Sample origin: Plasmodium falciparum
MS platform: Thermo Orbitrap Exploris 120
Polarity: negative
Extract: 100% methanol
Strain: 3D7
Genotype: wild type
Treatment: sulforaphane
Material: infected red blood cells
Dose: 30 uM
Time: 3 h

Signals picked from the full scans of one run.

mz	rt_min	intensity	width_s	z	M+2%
523.108	11.39	1.3e5	10	-	-
623.343	11.39	1.3e5	9	-	-
436.230	11.39	1.3e5	16	-	-
463.214	11.39	1.1e5	11	-	-
543.233	11.39	1.1e5	13	-	-
139.007	11.39	1.1e5	24	-	-
329.124	11.39	9.5e4	30	-	-
230.973	11.39	8.5e4	7	-	-
166.023	11.39	8.0e4	55	-	-
473.084	11.39	7.6e4	8	-	-
79.609	11.39	7.3e4	27	-	-
357.134	11.39	7.2e4	12	-	-
652.136	11.39	6.9e4	5	-	-
173.011	11.40	3.4e5	7	-	-
330.156	11.40	2.5e5	24	-	-
417.180	11.40	1.9e5	19	-	-
171.012	11.40	1.8e5	4	-	-
305.064	11.40	1.4e5	12	-	-
402.987	11.40	1.4e5	8	-	-
326.961	11.40	1.1e5	4	-	-
230.962	11.40	6.8e4	9	-	-
154.062	11.42	5.4e5	28	-	-
220.971	11.42	4.7e5	21	-	-
212.963	11.42	3.5e5	11	-	-
358.036	11.42	3.5e5	10	-	-
317.076	11.42	3.2e5	7	-	-
127.051	11.42	2.7e5	11	-	-
334.033	11.42	2.6e5	15	-	-
222.968	11.42	2.4e5	20	-	-
458.093	11.42	1.6e5	11	-	-
246.978	11.42	1.5e5	13	-	-
199.098	11.42	1.4e5	31	-	-
382.094	11.42	1.3e5	14	-	-
376.969	11.42	1.3e5	21	-	-
319.241	11.42	1.0e5	21	-	-
213.077	11.42	1.0e5	25	-	-
279.180	11.42	8.9e4	17	-	-
277.051	11.43	6.9e5	21	-	-
470.084	11.43	4.5e5	7	-	-
191.056	11.43	3.3e5	29	-	-
